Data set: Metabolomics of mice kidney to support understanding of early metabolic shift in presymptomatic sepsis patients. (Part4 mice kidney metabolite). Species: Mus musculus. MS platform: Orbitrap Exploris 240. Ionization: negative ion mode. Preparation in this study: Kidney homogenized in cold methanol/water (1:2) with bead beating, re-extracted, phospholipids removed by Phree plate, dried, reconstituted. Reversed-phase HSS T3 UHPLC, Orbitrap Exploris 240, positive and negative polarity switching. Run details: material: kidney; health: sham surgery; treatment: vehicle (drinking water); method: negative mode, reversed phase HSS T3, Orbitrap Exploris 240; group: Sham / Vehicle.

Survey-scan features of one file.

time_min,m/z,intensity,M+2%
6.28,279.099,5.7e5,-
6.30,401.204,8.9e5,-
6.31,778.927,1.6e6,-
6.31,748.359,6.6e5,-
6.32,364.049,1.4e6,31
6.33,229.156,4.9e7,1
6.33,459.319,1.1e7,4
6.33,366.214,6.1e6,2
6.33,374.078,2.7e6,3
6.33,558.236,2.0e6,5
6.33,548.207,1.6e6,29
6.33,742.394,1.3e6,-
6.33,608.367,6.9e5,-
6.33,202.079,6.8e5,-
6.33,329.081,5.9e5,-
6.34,378.203,2.4e6,3
6.34,458.298,1.2e6,-
6.36,458.226,1.3e6,-
6.38,263.140,1.2e6,-
6.39,948.954,4.1e6,-
6.39,364.188,1.1e6,38
6.42,619.274,1.4e6,8
6.42,627.803,6.4e5,-
6.43,647.327,4.4e6,-
6.43,524.250,3.7e6,32
6.43,602.266,3.3e6,6
6.43,488.273,1.8e6,-
6.43,261.128,1.8e6,-
6.43,551.269,1.6e6,-
6.43,534.278,1.4e6,-
6.43,547.256,9.3e5,-
6.43,625.297,9.1e5,36
6.44,508.291,7.6e5,33
6.44,955.962,6.7e5,-
6.45,178.051,4.9e6,-
6.45,293.151,1.8e6,-
6.46,232.119,4.7e6,-
6.46,146.082,2.3e6,-
6.46,765.932,5.9e5,-
6.47,246.992,4.9e6,5
6.47,543.279,6.0e5,-
6.48,243.171,4.8e6,-
6.48,465.185,5.5e5,-
6.49,332.165,7.5e5,-
6.50,456.294,5.5e6,3
6.50,516.315,4.7e6,-
6.50,261.128,3.1e6,4
6.50,506.287,1.7e6,31
6.50,470.310,1.7e6,-
6.50,584.303,1.2e6,-
6.50,533.306,7.3e5,-
6.51,614.316,8.6e6,7
6.51,89.024,6.2e5,-
6.53,230.997,1.7e7,4
6.53,408.063,8.8e5,-
6.53,151.040,5.6e5,-
6.54,263.140,7.9e6,1
6.54,527.288,9.4e5,-
6.55,785.898,2.5e6,-
6.55,634.811,2.0e6,-
6.55,188.093,7.5e5,-
6.55,358.198,6.4e5,-
6.55,599.272,6.2e5,-
6.56,343.198,7.0e5,-
6.57,784.818,1.5e6,-
6.58,330.204,4.0e6,-
6.58,654.335,2.4e6,-
6.58,444.196,1.3e6,6
6.58,302.151,7.2e5,-
6.59,327.135,1.4e6,-
6.59,375.171,1.3e6,-
6.59,388.094,7.3e5,-
6.59,574.382,7.3e5,-
6.59,316.188,6.4e5,-
6.60,243.171,1.9e7,1
6.60,487.350,4.6e6,-
6.60,588.398,4.1e6,-
6.60,380.196,1.7e6,30
6.60,458.212,1.5e6,-
6.60,743.358,1.0e6,-
6.60,544.372,7.3e5,-
6.60,456.294,6.1e5,-
6.61,371.266,6.2e6,3
6.61,725.316,2.1e6,-
6.61,300.193,1.8e6,-
6.61,390.225,1.4e6,9
6.61,615.445,1.2e6,-
6.61,485.259,1.0e6,-
6.61,344.219,8.6e5,-
6.61,286.177,8.3e5,-
6.61,616.313,8.1e5,-
6.61,846.752,7.6e5,-
6.61,407.243,6.7e5,-
6.61,445.231,5.9e5,-
6.61,547.768,5.8e5,-
6.63,399.273,5.4e6,-
6.63,714.880,3.3e6,-
6.63,792.906,8.8e5,-
6.64,192.067,5.1e6,-
6.64,949.397,1.6e6,-
6.64,74.025,5.7e5,-
6.65,858.385,2.9e6,13
6.65,259.130,8.7e5,-
6.66,316.188,1.4e6,-
6.66,279.084,1.3e6,-
6.66,514.325,1.0e6,-
6.67,904.959,2.0e6,-
6.67,494.224,7.9e5,-
6.67,373.188,7.0e5,-
6.68,388.094,1.3e6,-
6.69,243.171,4.8e7,1
6.69,487.350,1.9e7,5
6.69,570.221,8.1e5,-
6.69,357.164,5.8e5,-
6.70,295.112,9.8e6,3
6.70,574.382,5.3e6,-
6.70,539.291,3.7e6,-
6.70,202.079,1.0e6,-
6.70,358.198,6.5e5,-
6.70,286.177,6.2e5,-
6.71,330.204,1.0e7,2
6.71,626.323,1.7e6,-
6.71,444.196,1.6e6,-
6.71,661.415,1.1e6,-
6.71,366.180,6.6e5,34
6.72,273.146,7.7e5,-
6.73,316.167,7.4e5,-
6.73,405.251,7.0e5,-
6.75,121.030,9.7e5,-
6.76,889.895,5.7e5,-
6.77,277.156,7.0e6,-
6.77,399.261,8.7e5,-
6.78,604.299,7.7e5,-
6.78,360.193,7.5e5,-
6.78,415.220,7.4e5,-
6.79,835.469,8.7e5,-
6.80,762.396,2.1e6,-
6.80,513.254,5.8e5,8
6.81,328.224,1.9e7,2
6.81,657.456,1.0e7,9
6.81,442.217,5.0e6,-
6.81,465.185,3.8e6,9
6.81,645.398,2.6e6,-
6.81,364.201,2.1e6,22
6.81,391.220,1.1e6,9
6.81,89.024,5.9e5,-
6.82,316.167,4.6e6,2
6.82,491.288,6.1e5,-
6.83,606.388,4.2e6,6
6.83,594.330,8.3e5,-
6.84,277.156,3.2e7,1
6.84,555.319,1.4e7,6
6.84,112.986,5.5e6,-
6.84,422.078,1.8e6,-
6.84,314.209,9.5e5,-
6.84,186.114,9.0e5,-
6.84,391.149,8.9e5,-
6.84,592.372,7.6e5,-
6.88,591.793,6.9e5,-
6.89,703.869,2.6e6,-
6.89,584.237,1.8e6,7
6.89,545.277,8.2e5,-
6.89,514.325,6.1e5,-
6.89,89.024,5.9e5,-
6.90,357.214,5.8e5,-
6.91,314.209,1.1e6,-
6.91,330.204,5.9e5,-
6.92,556.274,2.3e6,-
6.92,311.140,1.7e6,-
6.92,650.813,1.6e6,-
6.92,617.315,1.1e6,8
6.92,516.286,6.3e5,11
6.93,316.167,1.0e6,-
6.94,348.193,1.5e6,-
6.94,100.934,1.4e6,-
6.95,660.842,3.2e6,-
6.95,683.844,1.9e6,-
6.95,433.246,6.1e5,-
6.96,202.108,2.1e6,-
6.98,459.282,3.5e6,-
6.98,527.270,3.0e6,4
6.98,413.277,2.4e6,3
6.98,449.254,2.3e6,32
6.98,476.273,1.3e6,-
6.98,245.096,9.1e5,-
6.98,616.310,5.7e5,-
6.99,236.093,7.5e5,-
7.00,756.524,6.8e5,-
7.01,342.240,1.1e7,2
7.01,685.487,2.2e6,9
7.01,456.233,1.9e6,-
7.01,172.098,1.6e6,-
7.01,378.217,8.5e5,27
7.01,171.066,7.9e5,-
7.02,173.082,8.5e5,-
7.03,503.180,9.7e5,-
7.03,425.163,8.7e5,33
7.03,389.186,7.9e5,-
7.05,374.212,7.4e5,-
7.06,557.331,1.2e6,6
7.06,479.201,9.1e5,-
7.06,822.404,7.4e5,11
7.08,441.308,2.0e6,4
7.08,901.416,8.5e5,-
7.10,825.419,8.2e6,-
7.12,261.134,5.6e5,-
7.13,796.908,8.8e5,-
7.14,505.303,3.1e6,5
7.14,541.280,2.6e6,30
7.14,619.296,2.5e6,5
7.14,551.309,1.9e6,7
7.14,568.299,1.5e6,8
7.14,843.902,1.2e6,-
7.14,564.287,7.0e5,-
7.14,89.024,6.1e5,-
7.16,372.214,7.1e5,-
7.17,356.255,5.7e5,-
7.18,832.427,3.1e6,-
7.18,376.224,9.6e5,7
7.18,239.092,6.2e5,-
7.19,721.356,6.1e5,-
7.23,298.943,4.5e6,4
7.24,138.020,8.0e5,-
7.25,935.489,6.8e5,16
7.25,360.239,6.4e5,-
7.26,484.153,6.5e5,-
7.27,611.414,4.9e6,7
7.28,187.098,5.1e6,-
7.29,223.028,6.9e5,-
7.33,171.103,8.7e5,-
7.38,344.219,1.0e6,3
7.38,298.214,7.0e5,-
7.38,412.207,6.1e5,-
7.40,625.429,1.3e7,7
7.40,671.435,8.4e6,8
7.40,661.406,3.9e6,36
7.40,739.422,3.4e6,11
7.40,688.425,2.8e6,8
7.40,684.413,1.5e6,10
7.40,223.028,7.1e5,-
7.40,202.079,5.5e5,-
7.43,554.392,1.7e6,6
7.43,309.101,6.7e5,-
7.46,201.113,1.4e6,-
7.50,100.934,1.4e6,-
7.55,404.186,1.1e6,-
7.61,309.101,5.5e5,-
7.65,614.414,1.1e6,9
7.65,568.408,1.0e6,7
7.65,682.401,8.2e5,-
7.65,604.385,6.8e5,31
7.65,631.404,6.3e5,-
7.69,100.934,3.6e6,-
7.73,242.176,3.6e6,-
7.74,112.986,3.1e6,-
7.74,297.047,1.2e6,-
7.79,68.996,1.6e6,-
7.80,135.902,8.9e5,-
7.82,383.982,3.9e6,10
7.82,373.953,1.5e6,41
7.91,488.238,5.8e5,-
7.97,293.176,8.4e5,-
8.01,207.139,8.2e5,-
8.09,660.168,2.7e6,9
8.09,68.996,1.6e6,-
8.27,447.972,9.6e5,48
8.28,458.001,2.4e6,17
8.35,125.873,1.2e6,-
8.50,265.148,3.5e6,4
8.54,221.947,1.6e6,-
8.54,217.866,7.8e5,-
8.55,145.931,2.5e6,-
8.55,235.926,2.2e6,-
8.55,135.902,2.2e6,-
8.55,225.897,1.8e6,-
8.55,125.873,1.3e6,-
8.55,68.996,1.3e6,-
8.55,211.918,1.1e6,-
8.55,227.894,6.1e5,-
8.56,297.153,2.1e6,5
8.58,127.870,8.3e5,-
8.58,167.928,6.5e5,-
8.64,215.869,1.2e6,-
8.66,177.957,8.2e5,-
8.66,137.899,7.1e5,-
8.67,206.973,7.4e5,-
8.79,546.199,9.8e5,-
8.80,556.228,2.0e6,16
8.81,411.305,4.5e7,4
8.81,457.311,3.8e7,5
8.81,823.618,1.0e7,18
8.81,112.986,6.0e6,-
8.81,525.299,4.1e6,8
8.81,447.282,3.2e6,32
8.81,474.301,2.9e6,-
8.81,845.600,2.8e6,21
8.81,202.079,1.5e6,-
8.81,511.230,1.4e6,9
8.81,723.482,1.3e6,16
8.81,130.944,1.2e6,-
8.81,876.530,1.2e6,23
8.81,540.234,1.2e6,9
8.81,470.288,9.4e5,-
8.81,547.281,8.4e5,7
8.81,543.257,7.1e5,10
8.81,536.171,7.1e5,60
8.81,912.507,7.1e5,67
8.81,552.234,6.5e5,24
8.81,859.595,5.9e5,32
8.82,479.293,3.1e6,5
8.82,68.996,2.7e6,-
8.82,625.223,5.8e5,29
8.83,309.174,5.8e6,38
8.83,721.487,9.9e5,-
8.92,145.931,2.2e6,-
8.94,532.020,1.6e6,23
8.94,521.991,7.9e5,60
8.96,311.169,3.8e6,4
8.97,145.931,2.4e6,-
9.02,135.902,2.1e6,1
9.05,353.200,1.7e6,-
9.09,436.132,8.4e5,30
9.09,446.161,8.2e5,-
9.11,100.934,5.7e6,-
9.16,421.227,4.0e6,4
9.18,397.227,9.5e5,-
9.25,112.986,3.2e6,-
9.26,441.253,6.7e5,-
9.27,129.936,2.0e6,-
9.40,293.179,1.4e6,5
9.42,325.184,4.4e6,4
9.45,100.934,6.0e6,-
9.47,135.902,2.3e6,-
9.50,100.934,3.4e6,-
9.61,125.873,1.4e6,-
9.78,100.934,6.0e6,-
9.87,125.873,1.3e6,-
9.97,612.331,6.1e5,7
10.00,606.039,6.0e5,28
10.01,339.200,1.8e6,4
10.04,112.986,2.8e6,-
10.04,564.331,5.9e5,-
10.05,328.098,6.9e5,-
10.11,100.934,6.0e6,-
10.12,145.931,2.8e6,-
10.16,125.873,1.4e6,-
10.26,100.934,4.3e6,-
10.26,125.873,1.4e6,-
10.37,145.931,2.6e6,-
10.47,112.986,2.6e6,-
10.51,100.934,4.3e6,-
10.55,68.996,1.3e6,-
10.84,135.902,2.4e6,-
10.87,125.873,1.5e6,-
10.88,68.996,1.2e6,-
10.94,100.934,5.1e6,-
11.01,145.931,2.6e6,-
11.06,112.986,2.5e6,-
11.09,100.934,4.6e6,-
11.38,112.986,2.4e6,-
11.49,125.873,1.5e6,-
11.64,112.986,2.5e6,-
11.64,68.996,1.2e6,-
11.77,100.934,6.4e6,-
11.87,125.873,1.5e6,-
11.96,145.931,2.9e6,-
12.01,68.996,1.2e6,-
12.17,125.873,1.5e6,-
12.21,125.873,1.5e6,-
12.56,125.873,1.6e6,-
12.61,68.996,1.1e6,-
12.66,125.873,1.5e6,-
12.70,68.996,1.2e6,-
12.76,68.996,1.1e6,-
12.80,112.986,2.4e6,-
13.02,68.996,1.4e6,-
13.02,454.135,7.1e5,71
13.02,464.164,5.7e5,35
13.03,112.986,2.8e6,-
13.19,125.873,1.5e6,-
13.35,125.873,1.5e6,-
13.47,68.996,1.1e6,-
13.52,68.996,1.1e6,-
13.70,125.873,1.5e6,-
13.76,68.996,1.1e6,-
13.86,112.986,2.5e6,-
14.05,68.996,1.1e6,-
14.19,68.996,1.2e6,-
14.25,125.873,1.5e6,-
14.27,101.934,7.5e5,-
14.43,412.192,1.5e6,-
14.44,112.986,2.9e6,-
14.44,68.996,1.5e6,-
14.75,68.996,1.1e6,-
14.91,125.873,1.5e6,-
